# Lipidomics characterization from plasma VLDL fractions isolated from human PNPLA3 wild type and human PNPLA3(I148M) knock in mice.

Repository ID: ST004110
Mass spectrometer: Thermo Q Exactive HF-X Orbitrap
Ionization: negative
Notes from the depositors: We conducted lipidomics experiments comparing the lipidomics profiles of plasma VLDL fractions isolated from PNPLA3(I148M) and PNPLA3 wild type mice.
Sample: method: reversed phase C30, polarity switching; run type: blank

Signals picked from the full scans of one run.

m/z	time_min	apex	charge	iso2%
375.164	17.70	7.7e4	-	-
236.106	17.71	1.0e5	-	-
497.422	17.71	1.0e5	-	-
371.169	17.71	7.8e4	-	-
218.078	17.73	1.0e5	-	-
344.091	17.73	9.6e4	-	-
288.937	17.73	9.1e4	-	-
576.882	17.73	8.1e4	-	-
216.118	17.74	1.3e5	-	-
594.964	17.74	8.7e4	-	-
493.463	17.74	8.4e4	-	-
922.949	17.74	7.2e4	-	-
249.014	17.76	1.1e5	-	-
362.941	17.76	1.1e5	-	-
472.936	17.76	7.2e4	-	-
674.589	17.77	1.4e5	-	-
207.931	17.77	1.0e5	-	-
1966.937	17.77	9.7e4	-	-
399.960	17.77	9.1e4	-	-
609.564	17.79	1.4e5	-	-
772.959	17.79	1.3e5	-	-
266.910	17.79	9.6e4	-	-
414.125	17.79	9.1e4	-	-
482.958	17.80	1.3e5	-	-
397.369	17.80	7.8e4	-	-
632.884	17.80	7.1e4	-	-
306.919	17.81	1.1e5	-	-
644.961	17.81	1.0e5	-	-
840.947	17.81	9.9e4	-	-
852.965	17.81	9.3e4	-	-
371.902	17.81	9.1e4	-	-
317.966	17.81	8.9e4	-	-
649.652	17.81	8.8e4	-	-
313.047	17.81	8.5e4	-	-
498.462	17.83	1.0e5	-	-
659.466	17.83	1.0e5	-	-
710.650	17.84	8.1e4	-	-
202.939	17.84	7.7e4	-	-
238.008	17.86	1.2e5	-	-
247.795	17.86	9.5e4	-	-
